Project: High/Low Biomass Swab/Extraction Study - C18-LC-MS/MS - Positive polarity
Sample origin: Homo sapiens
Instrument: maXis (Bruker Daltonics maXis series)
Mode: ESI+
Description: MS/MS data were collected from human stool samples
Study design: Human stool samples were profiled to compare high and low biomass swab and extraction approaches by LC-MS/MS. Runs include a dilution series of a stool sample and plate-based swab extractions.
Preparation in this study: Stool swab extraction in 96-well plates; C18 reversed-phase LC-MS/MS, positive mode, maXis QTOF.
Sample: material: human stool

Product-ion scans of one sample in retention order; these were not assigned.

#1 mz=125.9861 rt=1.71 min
<mass>84.958 90.018 97.991 98.896 99.049 102.975 109.063 123.043 124.053 125.985</mass>
<rel>1000 430 279 76 279 285 304 405 513 399</rel>

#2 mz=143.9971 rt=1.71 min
<mass>81.012 84.959 97.103 97.989 100.035 104.011 122.017 125.082 125.986 143.995</mass>
<rel>168 1000 234 245 391 228 250 288 239 761</rel>

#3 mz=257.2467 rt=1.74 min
<mass>89.025 123.047 146.994 163.077 164.080 198.046 216.962 238.149 241.113 257.244</mass>
<rel>386 347 352 642 523 352 403 352 369 1000</rel>

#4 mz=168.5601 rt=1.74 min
<mass>105.032 110.009 116.026 116.964 126.952 128.018 136.952 137.066 149.964 150.021</mass>
<rel>605 615 569 550 936 936 550 541 1000 587</rel>

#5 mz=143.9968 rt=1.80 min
<mass>84.960 118.938 122.021 125.095 125.989 126.120 126.948 127.038 127.080 141.983</mass>
<rel>674 262 230 225 1000 278 326 342 219 230</rel>

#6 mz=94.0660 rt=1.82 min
<mass>82.537 83.040 83.535 91.543 92.540</mass>
<rel>1000 508 430 836 516</rel>

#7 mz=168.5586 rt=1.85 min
<mass>98.956 104.011 126.027 131.954 139.981 144.965 149.967 150.042 166.057 167.042</mass>
<rel>1000 489 433 511 652 454 674 426 511 418</rel>

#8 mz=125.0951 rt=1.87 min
<mass>81.012 83.087 84.963 90.020</mass>
<rel>764 1000 985 647</rel>

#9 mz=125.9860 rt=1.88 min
<mass>84.958 88.980 97.109 106.988 108.041 108.957 110.057 114.037 115.041 123.023</mass>
<rel>1000 388 269 403 299 246 433 134 381 425</rel>

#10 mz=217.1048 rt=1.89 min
<mass>95.092 105.034 143.999 178.999 191.137 194.945 195.046 198.012 215.028 217.105</mass>
<rel>288 689 274 402 343 511 621 269 269 1000</rel>

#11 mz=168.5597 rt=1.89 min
<mass>83.032 98.956 105.977 123.118 126.950 141.979 144.962 145.063 151.096 164.988</mass>
<rel>621 651 524 612 1000 534 563 602 602 631</rel>

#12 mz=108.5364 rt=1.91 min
<mass>93.056 97.027 97.993 98.032 99.977</mass>
<rel>413 1000 532 421 302</rel>

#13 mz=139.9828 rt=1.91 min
<mass>82.024 95.082 98.953 107.021 116.965 117.025 121.969 126.964 138.047 139.983</mass>
<rel>253 284 316 353 779 411 258 232 326 1000</rel>

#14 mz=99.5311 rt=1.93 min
<mass>79.014 84.958 87.006 88.023 97.027</mass>
<rel>539 479 444 1000 470</rel>

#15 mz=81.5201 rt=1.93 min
<mass>79.020 79.514</mass>
<rel>268 1000</rel>

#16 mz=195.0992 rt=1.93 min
<mass>130.969 133.080 147.997 148.079 149.967 151.096 155.072 166.980 185.048 195.099</mass>
<rel>442 417 404 404 346 353 378 314 346 1000</rel>

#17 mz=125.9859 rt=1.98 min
<mass>81.073 84.960 104.015 107.056 110.973 115.028 124.050 125.982</mass>
<rel>247 1000 278 298 136 313 66 202</rel>

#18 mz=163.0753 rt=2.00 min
<mass>81.943 105.032 116.044 127.096 138.052 139.982 147.084 149.985 152.063 163.074</mass>
<rel>184 542 161 167 187 239 164 170 150 1000</rel>

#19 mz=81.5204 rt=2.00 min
<mass>78.999 79.017 79.048 79.530</mass>
<rel>430 1000 306 397</rel>

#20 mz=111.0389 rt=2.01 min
<mass>79.019 87.003 88.022 97.029 97.995 99.013 100.014 100.033 102.135 106.038</mass>
<rel>1000 423 375 571 333 685 411 298 113 530</rel>

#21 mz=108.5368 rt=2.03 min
<mass>78.000 89.505 97.030 97.517 97.989 98.512 106.651</mass>
<rel>314 397 619 598 253 1000 206</rel>

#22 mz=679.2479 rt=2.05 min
<mass>217.252 243.099 337.103 338.106 365.136 365.193 366.136 444.109 492.691 600.706</mass>
<rel>42 42 484 164 1000 76 201 43 41 42</rel>

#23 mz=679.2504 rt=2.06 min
<mass>337.105 338.108 365.136 366.142 366.208 367.141 400.080 524.641 610.025 625.054</mass>
<rel>366 101 1000 157 54 81 51 47 52 58</rel>

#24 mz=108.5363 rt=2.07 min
<mass>87.486 87.625 88.024 88.521 89.504 90.020 97.515 97.578 98.512 103.842</mass>
<rel>136 184 534 476 544 602 544 107 1000 233</rel>

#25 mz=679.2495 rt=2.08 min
<mass>337.105 337.150 338.106 339.118 364.289 365.137 366.138 367.072 592.073 602.125</mass>
<rel>621 93 113 72 48 1000 308 52 54 52</rel>

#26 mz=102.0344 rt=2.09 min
<mass>75.011 79.017 88.024 89.025 91.028 97.028 100.033 100.052 102.037</mass>
<rel>187 494 1000 161 85 111 208 52 194</rel>

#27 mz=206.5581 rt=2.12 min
<mass>105.032 143.994 160.987 183.976 189.048 195.045 195.049 196.036 197.009 204.055</mass>
<rel>832 420 641 420 519 908 1000 420 427 489</rel>

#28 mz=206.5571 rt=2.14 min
<mass>88.099 105.034 148.026 156.034 167.052 173.083 179.001 182.985 195.046 197.010</mass>
<rel>553 1000 384 396 409 415 371 371 403 428</rel>

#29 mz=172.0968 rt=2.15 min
<mass>87.043 125.983 126.955 139.063 143.997 144.964 153.088 154.988 155.108 172.099</mass>
<rel>1000 641 359 444 662 444 465 408 605 901</rel>

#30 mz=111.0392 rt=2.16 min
<mass>79.020 87.007 88.024 91.028 97.029 99.014 100.007 105.015 106.048 107.007</mass>
<rel>317 256 829 332 1000 382 261 377 281 141</rel>

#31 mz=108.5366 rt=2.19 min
<mass>84.966 88.022 96.009 97.027 97.992 99.017</mass>
<rel>603 178 699 1000 1000 835</rel>

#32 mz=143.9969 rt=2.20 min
<mass>84.961 103.021 104.008 109.025 109.100 121.967 122.018 125.984 132.050 143.996</mass>
<rel>755 472 352 390 396 377 767 604 421 1000</rel>

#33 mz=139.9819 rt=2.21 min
<mass>82.026 97.029 97.065 116.964 121.970 126.973 129.029 134.986 139.982</mass>
<rel>150 102 220 205 386 256 504 217 1000</rel>

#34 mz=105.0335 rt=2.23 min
<mass>77.039 82.003 83.014 90.020 94.077 97.987 99.023 105.031</mass>
<rel>132 338 238 377 252 238 371 1000</rel>

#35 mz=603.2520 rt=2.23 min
<mass>105.033 160.992 261.108 263.114 365.138 366.137 374.868 530.876 555.133 585.513</mass>
<rel>191 185 247 210 1000 374 188 173 204 185</rel>

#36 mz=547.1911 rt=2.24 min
<mass>182.021 233.078 243.059 337.105 338.105 344.067 365.134 403.021 513.174 527.006</mass>
<rel>175 196 153 1000 177 151 175 159 220 177</rel>

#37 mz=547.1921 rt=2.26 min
<mass>105.035 115.960 163.192 234.080 261.102 283.134 337.106 338.105 365.113 526.993</mass>
<rel>172 263 143 229 234 145 1000 209 143 143</rel>

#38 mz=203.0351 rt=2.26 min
<mass>96.964 113.130 114.967 115.984 130.089 143.993 162.007 162.115 191.079 198.135</mass>
<rel>610 663 589 769 895 1000 737 653 621 726</rel>

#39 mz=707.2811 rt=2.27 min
<mass>244.086 299.809 365.050 365.136 366.139 408.067 454.118 464.129 502.546 548.701</mass>
<rel>109 111 101 1000 323 116 107 107 135 111</rel>

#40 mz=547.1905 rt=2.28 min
<mass>105.035 233.078 267.161 312.987 337.104 337.202 338.103 355.943 358.088 451.499</mass>
<rel>153 412 165 163 1000 160 494 155 153 165</rel>

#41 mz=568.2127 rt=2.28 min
<mass>194.081 251.123 312.769 337.102 338.101 339.123 365.138 396.822 525.498 560.589</mass>
<rel>185 165 154 1000 375 144 198 172 159 188</rel>

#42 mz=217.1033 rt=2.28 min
<mass>105.032 159.013 160.994 178.997 194.953 195.049 204.055 207.057 215.005 217.104</mass>
<rel>1000 250 559 343 297 581 263 288 292 924</rel>

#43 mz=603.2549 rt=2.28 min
<mass>261.109 365.134 366.137 367.137 367.278 416.085 435.086 469.899 498.414 526.725</mass>
<rel>533 1000 528 286 271 352 276 281 296 276</rel>

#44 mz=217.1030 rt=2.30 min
<mass>77.935 105.032 160.989 179.008 180.004 194.971 195.047 198.037 204.050 217.104</mass>
<rel>348 619 625 437 309 398 403 315 520 1000</rel>

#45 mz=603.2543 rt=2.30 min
<mass>233.074 261.105 263.107 307.231 365.139 367.127 377.467 379.022 416.056 559.041</mass>
<rel>192 239 170 173 1000 173 248 204 255 179</rel>

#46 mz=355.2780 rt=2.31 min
<mass>105.037 119.046 163.077 200.048 200.101 251.112 285.067 297.253 326.862 355.279</mass>
<rel>389 438 590 438 500 375 764 410 403 1000</rel>

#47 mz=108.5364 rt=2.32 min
<mass>80.992 98.017</mass>
<rel>550 1000</rel>

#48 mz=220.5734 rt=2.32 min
<mass>87.042 105.030 124.121 151.887 160.995 162.000 179.066 180.004 197.014 209.066</mass>
<rel>612 969 551 531 612 510 592 1000 786 623</rel>

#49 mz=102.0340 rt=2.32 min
<mass>79.018 83.016 84.960 87.923 88.024 91.025 91.912 97.027 100.032</mass>
<rel>733 58 114 37 1000 159 73 84 97</rel>

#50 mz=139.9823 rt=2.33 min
<mass>79.022 82.025 95.051 95.086 97.027 97.060 98.959 119.012 121.030 139.983</mass>
<rel>597 434 512 388 542 388 504 411 426 1000</rel>

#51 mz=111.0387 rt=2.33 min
<mass>79.017 88.025 97.028 98.017 99.011 99.096 100.045 108.843</mass>
<rel>159 493 1000 413 355 188 427 225</rel>

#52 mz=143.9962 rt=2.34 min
<mass>84.958 99.086 114.014 120.981 121.966 122.016 125.988 140.054 141.042 143.997</mass>
<rel>941 513 504 462 496 824 1000 471 563 773</rel>

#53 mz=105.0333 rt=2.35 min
<mass>84.962 95.051 105.035</mass>
<rel>196 258 1000</rel>

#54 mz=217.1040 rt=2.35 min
<mass>82.014 97.991 111.993 158.976 160.993 176.051 182.024 195.053 204.057 217.105</mass>
<rel>216 203 213 254 387 349 200 254 349 1000</rel>

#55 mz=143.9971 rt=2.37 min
<mass>84.958 97.993 98.064 104.009 121.967 122.019 122.037 125.985 131.958 143.995</mass>
<rel>1000 302 315 278 364 395 426 414 376 296</rel>

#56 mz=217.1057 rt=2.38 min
<mass>105.033 160.989 171.062 172.054 179.004 194.941 195.048 197.017 204.056 217.104</mass>
<rel>607 385 181 222 177 184 229 267 358 1000</rel>

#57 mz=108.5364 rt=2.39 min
<mass>79.018 88.028 99.884</mass>
<rel>506 1000 321</rel>

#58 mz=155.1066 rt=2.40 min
<mass>95.082 98.979 105.033 109.100 127.109 133.045 134.123 141.051 145.058 155.105</mass>
<rel>753 457 1000 449 493 464 486 486 471 768</rel>

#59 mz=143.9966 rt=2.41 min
<mass>84.046 84.959 104.009 105.033 110.012 115.071 119.987 122.024 123.966 125.984</mass>
<rel>693 648 943 727 670 568 648 670 568 1000</rel>

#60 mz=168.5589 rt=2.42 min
<mass>83.090 99.082 100.991 138.110 142.090 145.061 149.966 151.092 166.054 167.037</mass>
<rel>744 531 611 549 673 540 1000 549 584 788</rel>

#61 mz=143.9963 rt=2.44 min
<mass>84.961 95.034 97.995 100.074 104.009 107.048 111.040 122.020 133.050 144.000</mass>
<rel>551 378 362 402 1000 370 559 748 630 370</rel>

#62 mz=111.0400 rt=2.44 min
<mass>79.018 87.005 88.021 93.069 97.028 99.013 106.032 108.963 109.036 111.042</mass>
<rel>375 597 847 417 1000 715 354 340 451 354</rel>

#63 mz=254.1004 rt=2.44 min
<mass>123.078 126.094 167.068 172.099 183.013 213.021 238.137 239.122 239.152 254.103</mass>
<rel>440 426 496 1000 475 411 638 404 567 830</rel>

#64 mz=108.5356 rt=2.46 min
<mass>88.020 94.954 95.044 97.029 97.993 100.023 100.912 106.034</mass>
<rel>827 133 827 1000 653 387 67 693</rel>

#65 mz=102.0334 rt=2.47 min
<mass>79.018 82.024 84.957 88.023 91.025 96.968 97.029 97.969 99.987 100.033</mass>
<rel>522 128 115 1000 269 64 254 109 115 111</rel>

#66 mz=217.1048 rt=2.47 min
<mass>105.036 129.979 131.835 152.955 155.016 158.081 179.008 198.052 204.056 217.107</mass>
<rel>472 246 270 246 250 270 250 242 385 1000</rel>

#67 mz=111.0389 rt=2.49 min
<mass>79.017 87.003 88.024 91.022 96.011 97.029 99.002 99.016 106.032 109.038</mass>
<rel>379 331 420 379 302 1000 343 450 402 420</rel>

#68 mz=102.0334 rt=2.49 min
<mass>79.016 79.098 80.089 84.960 88.023 89.024 91.027 91.058 97.027 100.028</mass>
<rel>664 28 44 191 1000 129 161 44 131 240</rel>

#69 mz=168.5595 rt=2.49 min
<mass>105.037 107.050 109.027 110.976 125.984 127.954 139.981 146.027 152.088 165.954</mass>
<rel>614 584 594 584 604 703 1000 574 584 614</rel>

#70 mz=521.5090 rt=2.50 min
<mass>105.029 172.098 234.083 348.110 382.016 435.156 483.210 498.494 498.987 503.050</mass>
<rel>981 539 596 750 596 606 635 1000 654 548</rel>

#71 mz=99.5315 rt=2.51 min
<mass>87.005 88.025 96.009 97.028</mass>
<rel>286 1000 309 760</rel>

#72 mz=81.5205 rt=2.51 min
<mass>78.193 79.017 79.135</mass>
<rel>413 1000 302</rel>

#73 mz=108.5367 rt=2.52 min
<mass>81.969 87.006 97.027 98.013 99.013 103.978 106.034 107.029</mass>
<rel>423 731 1000 705 820 64 769 321</rel>

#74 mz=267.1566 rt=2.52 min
<mass>105.035 119.007 172.098 191.002 208.941 216.977 237.033 243.024 249.151 251.165</mass>
<rel>741 729 729 766 778 754 1000 741 754 754</rel>

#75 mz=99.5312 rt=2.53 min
<mass>79.017 80.008 87.003 88.022 97.005 97.031</mass>
<rel>758 505 494 659 539 1000</rel>

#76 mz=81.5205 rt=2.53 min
<mass>79.018 79.518</mass>
<rel>1000 286</rel>

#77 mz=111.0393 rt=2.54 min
<mass>77.995 79.020 79.036 87.007 88.022 96.005 97.011 97.027 99.013 100.029</mass>
<rel>720 1000 933 880 907 667 587 920 893 880</rel>

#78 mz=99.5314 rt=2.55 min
<mass>82.012 88.023 91.024 97.028 98.007</mass>
<rel>1000 670 371 741 135</rel>

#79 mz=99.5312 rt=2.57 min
<mass>79.027 79.061 80.009 82.017 87.020 88.022 97.028 97.990</mass>
<rel>453 67 347 407 193 827 1000 327</rel>

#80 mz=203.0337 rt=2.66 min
<mass>97.100 98.987 117.003 143.996 157.059 162.008 162.028 162.997 172.093 198.140</mass>
<rel>453 509 472 972 642 1000 453 481 500 528</rel>

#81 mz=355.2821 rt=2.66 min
<mass>225.097 285.877 293.201 295.055 295.193 296.048 303.140 313.204 333.107 355.280</mass>
<rel>388 312 323 365 306 541 359 388 312 1000</rel>

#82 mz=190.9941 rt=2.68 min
<mass>125.053 130.086 130.108 139.981 149.967 166.982 167.980 168.975 170.049 179.988</mass>
<rel>294 579 260 281 451 260 1000 302 272 285</rel>

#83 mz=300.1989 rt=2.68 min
<mass>102.091 107.085 116.027 193.134 202.108 216.118 234.168 257.245 298.199 300.195</mass>
<rel>580 307 381 352 614 398 330 341 330 1000</rel>

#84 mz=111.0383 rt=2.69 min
<mass>86.994 88.020 88.072 90.005 96.960 97.029 97.043 98.017 99.012 100.037</mass>
<rel>303 314 114 246 286 394 114 366 1000 274</rel>

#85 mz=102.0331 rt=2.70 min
<mass>79.016 88.023 91.030 97.032</mass>
<rel>363 1000 183 394</rel>

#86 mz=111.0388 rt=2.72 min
<mass>78.002 79.018 87.002 88.023 97.029 97.991 99.014 105.015 106.032 109.040</mass>
<rel>166 219 329 222 1000 101 247 157 135 183</rel>

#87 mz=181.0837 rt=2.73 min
<mass>104.933 105.031 121.042 139.981 141.957 150.071 160.078 166.058 170.054 181.080</mass>
<rel>558 558 635 558 1000 558 577 596 654 586</rel>

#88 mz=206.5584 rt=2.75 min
<mass>105.037 160.988 161.106 165.024 179.002 193.061 195.045 195.071 195.091 200.136</mass>
<rel>1000 438 389 465 507 347 410 382 431 444</rel>

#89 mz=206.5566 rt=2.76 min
<mass>84.962 105.034 125.987 149.024 160.995 174.058 183.007 188.117 195.044 204.061</mass>
<rel>368 730 1000 411 632 368 429 380 405 859</rel>

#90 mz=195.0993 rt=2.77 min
<mass>82.026 87.047 105.031 130.013 131.977 152.957 154.053 154.968 167.971 195.097</mass>
<rel>507 375 412 441 360 412 478 331 397 1000</rel>

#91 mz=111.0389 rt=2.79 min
<mass>79.018 87.014 87.047 87.981 88.022 97.027 97.989 99.017 100.031 109.030</mass>
<rel>267 267 200 98 1000 236 262 320 222 231</rel>

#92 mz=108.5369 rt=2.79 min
<mass>74.918 79.020 96.009 100.027 106.032</mass>
<rel>545 1000 727 288 742</rel>

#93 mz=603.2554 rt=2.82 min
<mass>105.035 243.102 261.108 263.111 365.135 366.135 448.004 482.573 564.385 573.595</mass>
<rel>183 159 190 214 1000 195 159 164 157 161</rel>

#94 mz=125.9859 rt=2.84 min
<mass>84.958 93.023 109.111 110.008 125.985</mass>
<rel>1000 592 582 479 612</rel>

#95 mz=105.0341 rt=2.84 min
<mass>88.731 89.064 90.530 97.529 101.530 105.035</mass>
<rel>265 196 217 187 200 1000</rel>

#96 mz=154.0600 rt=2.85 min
<mass>95.051 96.039 109.099 116.934 121.046 127.037 141.049 149.046 151.041 154.059</mass>
<rel>31 33 32 33 45 225 38 50 55 1000</rel>

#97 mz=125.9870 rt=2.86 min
<mass>81.075 84.961 102.967 106.964 125.985</mass>
<rel>477 1000 72 333 327</rel>

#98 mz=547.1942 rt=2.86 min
<mass>221.082 238.079 307.112 312.084 337.104 338.108 365.135 392.986 414.129 504.010</mass>
<rel>91 170 212 110 1000 162 132 85 94 85</rel>

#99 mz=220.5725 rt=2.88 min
<mass>102.995 105.033 121.068 144.018 162.936 178.046 179.001 181.089 209.065 217.071</mass>
<rel>583 1000 621 593 546 574 713 685 667 574</rel>

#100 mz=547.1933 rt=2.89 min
<mass>105.031 233.075 271.202 337.106 338.099 338.124 367.023 411.394 507.990 545.260</mass>
<rel>125 210 136 1000 245 125 127 121 145 134</rel>

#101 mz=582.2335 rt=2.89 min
<mass>172.122 186.107 267.154 268.117 326.669 337.103 338.108 346.110 365.142 378.043</mass>
<rel>142 161 169 265 173 1000 323 140 311 229</rel>

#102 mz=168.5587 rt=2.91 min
<mass>105.033 110.010 116.967 128.021 133.046 139.977 145.058 146.034 149.963 152.083</mass>
<rel>1000 615 625 606 587 577 740 500 760 587</rel>

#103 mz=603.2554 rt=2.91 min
<mass>115.836 155.079 261.110 365.135 366.139 449.174 463.119 518.987 535.012 576.007</mass>
<rel>322 282 514 1000 353 259 251 263 259 259</rel>

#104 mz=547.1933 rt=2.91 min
<mass>169.047 198.989 229.826 261.115 307.111 337.105 338.116 344.174 402.359 519.617</mass>
<rel>168 168 179 152 250 1000 226 166 163 188</rel>

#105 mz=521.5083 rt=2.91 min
<mass>133.098 157.086 177.026 337.107 362.126 365.138 447.701 479.211 486.937 507.487</mass>
<rel>794 491 491 1000 598 732 598 500 589 509</rel>

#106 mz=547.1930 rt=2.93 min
<mass>163.080 232.968 233.077 269.999 310.898 337.106 338.110 380.913 485.113 523.695</mass>
<rel>176 181 386 171 171 1000 350 164 181 171</rel>

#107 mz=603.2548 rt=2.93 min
<mass>100.039 261.108 262.061 262.114 291.149 365.136 366.136 458.888 462.118 556.108</mass>
<rel>134 277 121 340 136 1000 488 130 119 121</rel>

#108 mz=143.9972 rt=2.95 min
<mass>84.958 88.024 97.064 102.977 104.010 122.017 125.093 125.987 129.970 131.963</mass>
<rel>576 424 450 391 358 1000 285 729 265 477</rel>

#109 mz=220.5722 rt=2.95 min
<mass>105.035 145.101 160.989 165.083 174.055 179.002 200.068 209.063 214.108 218.071</mass>
<rel>945 484 414 523 484 1000 578 680 484 477</rel>

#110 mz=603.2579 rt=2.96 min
<mass>261.105 291.193 365.137 366.135 413.279 423.187 477.423 500.569 509.191 601.262</mass>
<rel>450 230 1000 214 227 204 227 204 204 208</rel>

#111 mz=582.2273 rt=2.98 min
<mass>186.112 268.118 269.114 337.104 338.102 365.137 393.116 449.941 489.106 520.052</mass>
<rel>170 178 180 1000 365 457 135 141 129 129</rel>

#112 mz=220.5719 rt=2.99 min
<mass>76.929 105.033 116.097 135.976 179.039 193.016 208.042 212.987 218.072 219.064</mass>
<rel>490 1000 385 385 420 434 399 490 461 392</rel>

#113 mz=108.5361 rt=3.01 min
<mass>87.006 93.048 97.023 107.017</mass>
<rel>983 606 935 1000</rel>

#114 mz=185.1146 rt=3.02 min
<mass>75.957 103.052 121.103 128.992 141.101 141.962 143.996 163.033 163.114 185.113</mass>
<rel>114 114 119 173 105 130 236 126 247 1000</rel>

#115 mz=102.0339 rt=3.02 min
<mass>75.011 78.964 79.018 84.960 88.024 91.030 97.028 98.032 99.025 100.031</mass>
<rel>119 95 708 175 1000 82 170 91 95 148</rel>

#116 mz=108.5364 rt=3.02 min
<mass>79.015 81.032 83.000 84.960 87.001 97.993 106.034</mass>
<rel>253 578 832 446 1000 723 795</rel>

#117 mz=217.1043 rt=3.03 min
<mass>99.082 105.035 141.087 156.064 160.991 179.002 181.046 195.046 206.065 217.106</mass>
<rel>342 633 271 362 582 454 275 301 500 1000</rel>

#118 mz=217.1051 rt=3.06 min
<mass>96.966 105.034 107.042 141.035 179.008 195.029 195.047 198.009 207.057 217.107</mass>
<rel>202 493 207 183 150 153 166 172 188 1000</rel>
